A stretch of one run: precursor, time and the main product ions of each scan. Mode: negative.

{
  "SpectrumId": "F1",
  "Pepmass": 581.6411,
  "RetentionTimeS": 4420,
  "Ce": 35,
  "mz": [281.1301,381.0182,535.3498,330.9281,319.1810,269.0377,537.3229,563.1297,523.2220,553.8492,451.2910,552.9540,169.0035,393.2219],
  "height": [1000,768,445,405,378,211,181,156,149,146,146,143,137,134]
}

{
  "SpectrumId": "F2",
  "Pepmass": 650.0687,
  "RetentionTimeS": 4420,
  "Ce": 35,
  "mz": [606.2813,605.1443,560.0948,603.2086,559.0950,578.1127,275.1175,397.1813,608.2681,251.0357,604.2651,607.3512,575.7814,568.2293],
  "height": [1000,276,189,162,123,120,108,103,97,91,74,60,57,55]
}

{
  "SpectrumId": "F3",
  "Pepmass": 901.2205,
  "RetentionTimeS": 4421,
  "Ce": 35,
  "mz": [649.2617,783.2573,393.3064,551.3633,811.7884,648.2609,823.6044,768.5432,841.2885,774.7813,749.5348,739.4301,793.0495,795.8178],
  "height": [1000,858,667,619,596,594,534,483,432,391,366,345,317,305]
}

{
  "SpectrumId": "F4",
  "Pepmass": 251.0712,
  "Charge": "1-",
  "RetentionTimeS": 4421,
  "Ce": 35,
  "mz": [251.0691,223.1712,208.1640,207.0584,222.0818,206.1042,209.0594,179.2155],
  "height": [1000,81,40,37,33,12,10,8]
}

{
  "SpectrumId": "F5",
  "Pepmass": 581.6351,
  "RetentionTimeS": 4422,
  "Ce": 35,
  "mz": [381.1630,280.9801,331.0563,431.0558,168.9883,319.2169,563.4168,269.2444,535.2978,537.2037,538.2402,507.3077,329.2232,501.2618],
  "height": [1000,927,730,534,375,325,290,273,272,249,245,212,172,139]
}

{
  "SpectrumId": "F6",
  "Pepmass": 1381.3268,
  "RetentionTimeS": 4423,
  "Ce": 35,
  "mz": [1283.4741,1129.3550],
  "height": [1000,245]
}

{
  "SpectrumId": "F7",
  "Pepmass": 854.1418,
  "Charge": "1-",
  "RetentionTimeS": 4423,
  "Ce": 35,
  "mz": [810.1353,604.0686,603.0461,559.1294,560.1681,558.4445,811.1523,808.9882,769.0720,738.1921,444.4138,609.3917,824.5817],
  "height": [1000,412,323,283,240,192,63,53,21,13,12,11,10]
}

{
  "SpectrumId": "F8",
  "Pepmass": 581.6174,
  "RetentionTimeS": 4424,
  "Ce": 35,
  "mz": [380.9918,331.0284,281.1417,563.2226,507.4393,537.1969,269.0554,319.0141,415.0820,305.2359,368.9960,251.2055,535.0849,475.0524],
  "height": [1000,829,688,463,408,264,221,218,172,162,150,149,133,130]
}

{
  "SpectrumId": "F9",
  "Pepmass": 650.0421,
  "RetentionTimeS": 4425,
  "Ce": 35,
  "mz": [606.2116,559.1837,605.4133,631.1448,632.5641,275.1673,560.2330,603.4202,604.5028,403.3078,530.3603,575.4909,456.3069,327.2211],
  "height": [1000,921,599,399,387,375,375,287,253,234,202,195,189,179]
}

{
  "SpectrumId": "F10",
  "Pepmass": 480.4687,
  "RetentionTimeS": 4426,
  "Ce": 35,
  "mz": [331.1953,280.9738,392.2841,436.3390,168.9547,245.0916,229.0291,462.3147,231.1348,434.2902,338.9160,219.0240,396.3251,428.2868],
  "height": [1000,704,483,428,374,322,299,282,252,251,229,213,166,142]
}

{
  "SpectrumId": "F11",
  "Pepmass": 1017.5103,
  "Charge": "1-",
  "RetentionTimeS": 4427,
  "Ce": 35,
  "mz": [309.1356,955.4751,945.6235,703.4266,290.8988,779.5107,978.8077,797.3523,959.9938,999.1854,693.3256,985.8972,766.6812,765.4769],
  "height": [1000,197,142,139,134,133,115,109,103,97,95,91,79,70]
}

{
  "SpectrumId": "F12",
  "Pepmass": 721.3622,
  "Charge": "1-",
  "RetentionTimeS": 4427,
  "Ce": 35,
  "mz": [674.9957,255.2904,703.3969,557.6506,469.3075,625.4901,701.6801,391.2943,483.4897,675.7968,471.0599,293.1599,465.3151,677.5980],
  "height": [1000,421,144,128,125,85,83,82,79,67,64,52,50,49]
}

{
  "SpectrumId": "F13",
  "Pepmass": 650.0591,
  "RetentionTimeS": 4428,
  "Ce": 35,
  "mz": [606.3724,560.0933,399.1210,403.3002,414.1226,603.6222,618.0067,605.3949,415.5049,497.5978,569.9506,559.0895,604.4692,275.2917],
  "height": [1000,295,187,172,155,113,103,96,80,78,76,67,66,61]
}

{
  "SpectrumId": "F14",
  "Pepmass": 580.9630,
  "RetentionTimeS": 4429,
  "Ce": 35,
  "mz": [331.0401,281.0316,380.9810,523.3825,268.9521,552.2109,562.9322,489.1885,231.1278,545.3668,544.5704,507.4617,518.0776,538.9756],
  "height": [1000,960,852,499,377,376,309,308,298,280,249,216,211,202]
}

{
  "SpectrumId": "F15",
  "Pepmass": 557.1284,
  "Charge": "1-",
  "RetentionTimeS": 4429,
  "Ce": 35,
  "mz": [513.1782,349.3098,423.3882,526.3651,499.9556,539.3188,510.3900,471.1666,542.8310],
  "height": [1000,21,20,18,18,16,14,14,11]
}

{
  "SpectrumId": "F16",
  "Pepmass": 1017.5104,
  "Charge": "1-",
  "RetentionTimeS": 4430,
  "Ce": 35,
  "mz": [309.0392,955.2719,999.5093,929.4083,606.3300,807.0438,765.7014,953.9771,424.0002,955.9427,897.7079,869.0930,841.6342,391.2888],
  "height": [1000,319,223,172,76,70,52,44,41,41,29,27,23,18]
}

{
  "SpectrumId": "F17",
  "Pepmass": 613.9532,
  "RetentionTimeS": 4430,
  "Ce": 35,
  "mz": [569.5530,567.1834,568.1645,577.3789,570.2293,578.3853,557.8425,595.4407,529.5350,550.1075,433.1451,505.1857,313.1879,591.7946],
  "height": [1000,948,942,942,906,867,756,724,530,469,435,426,401,389]
}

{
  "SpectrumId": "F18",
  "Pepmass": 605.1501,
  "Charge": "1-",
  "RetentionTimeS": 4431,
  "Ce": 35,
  "mz": [564.2921,270.1439,269.0844,546.2523,474.2145,563.1686,473.1793,545.3345,444.0200,311.2301,587.9936,443.3002,312.3028,456.2255],
  "height": [1000,695,674,592,391,106,78,67,52,48,43,39,27,24]
}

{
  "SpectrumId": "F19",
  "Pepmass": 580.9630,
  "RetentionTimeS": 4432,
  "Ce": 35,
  "mz": [281.0636,330.9620,381.0943,544.4753,535.1672,563.5048,318.8586,537.6895,516.4339,285.0842,382.1091,168.9918,507.2534,431.4733],
  "height": [1000,808,797,388,317,296,180,177,153,153,126,123,120,119]
}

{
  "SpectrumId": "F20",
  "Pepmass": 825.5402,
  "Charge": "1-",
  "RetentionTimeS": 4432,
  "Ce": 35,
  "mz": [765.4055,709.5361,778.9773,639.2652,761.3870,637.2906,794.5959,627.5499,683.1715,779.9808,721.1623,781.0543,798.1805,773.5657],
  "height": [1000,28,27,19,19,18,18,18,17,17,17,16,15,14]
}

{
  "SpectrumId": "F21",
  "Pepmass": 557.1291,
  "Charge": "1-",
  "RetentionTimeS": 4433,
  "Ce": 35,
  "mz": [513.0886,471.1774,539.3539,259.2884,426.3387,530.5959,479.0147,443.2563,509.5336,313.9312,538.6380,366.7029,543.1841,225.1537],
  "height": [1000,41,38,18,16,15,14,13,12,12,11,11,11,10]
}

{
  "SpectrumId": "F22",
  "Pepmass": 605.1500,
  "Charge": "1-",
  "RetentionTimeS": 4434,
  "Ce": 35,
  "mz": [270.0749,564.3458,269.0082,546.2147,474.1660,563.6749,473.2286,312.1480,444.2021,545.2329,311.0060,443.0624,588.3516,570.3781],
  "height": [1000,973,912,583,418,376,168,91,42,41,40,34,18,17]
}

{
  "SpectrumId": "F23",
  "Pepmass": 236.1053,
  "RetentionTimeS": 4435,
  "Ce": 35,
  "mz": [192.1822,218.0229,207.0777,207.9623],
  "height": [1000,887,36,23]
}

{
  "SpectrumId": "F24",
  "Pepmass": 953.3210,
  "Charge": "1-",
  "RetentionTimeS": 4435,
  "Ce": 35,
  "mz": [757.2748,777.1848,759.1523,934.9592,581.1731,597.1226,401.2893,738.7121,905.1800,752.9145,327.2615,562.7674,891.2272,531.1835],
  "height": [1000,593,252,187,185,178,159,134,131,107,96,91,76,71]
}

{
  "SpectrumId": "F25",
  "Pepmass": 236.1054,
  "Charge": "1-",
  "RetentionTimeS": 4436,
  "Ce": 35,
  "mz": [192.0557,218.1307,207.1526,208.0693],
  "height": [1000,995,19,17]
}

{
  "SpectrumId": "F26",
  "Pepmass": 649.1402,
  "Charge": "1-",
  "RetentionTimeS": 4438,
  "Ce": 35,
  "mz": [606.2584,414.1894,604.2520,636.3643,574.3635,415.1974,564.1126,403.8975,597.1420,591.9960,631.4738,402.9134,219.2414,586.8242],
  "height": [1000,78,68,48,46,46,44,43,41,39,38,27,22,21]
}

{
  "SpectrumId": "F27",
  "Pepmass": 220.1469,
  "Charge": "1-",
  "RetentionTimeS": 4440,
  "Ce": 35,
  "mz": [205.1118],
  "height": [1000]
}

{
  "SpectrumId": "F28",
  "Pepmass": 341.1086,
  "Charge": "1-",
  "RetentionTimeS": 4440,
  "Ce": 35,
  "mz": [178.9708,323.2736,161.0077,142.9471,325.1679,112.9675,296.8531,118.9683,322.2802,130.9255,183.8877,183.0916,281.1361,148.8888],
  "height": [1000,433,198,195,176,171,120,107,78,68,63,53,52,47]
}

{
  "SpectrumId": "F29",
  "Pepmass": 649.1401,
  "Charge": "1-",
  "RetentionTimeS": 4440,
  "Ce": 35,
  "mz": [606.1616,403.1898,604.2307,414.4963,632.1116,614.2878,278.9675,589.0640,485.0618,569.3428,543.1489,462.3364,607.3212,447.1414],
  "height": [1000,67,66,60,46,39,35,28,23,20,20,20,19,19]
}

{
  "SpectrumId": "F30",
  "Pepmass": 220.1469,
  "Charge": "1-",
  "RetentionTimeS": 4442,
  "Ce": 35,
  "mz": [205.0886],
  "height": [1000]
}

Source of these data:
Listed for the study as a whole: Petroselinum crispum, blank sample
MS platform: LTQ-FT (Thermo Fisher Scientific)
Run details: tissue: shoot; treatment: greenhouse grown, 15N labeled; cultivar: Paramount; organism: Petroselinum crispum
Data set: LC-MS analysis of parsley
Accession: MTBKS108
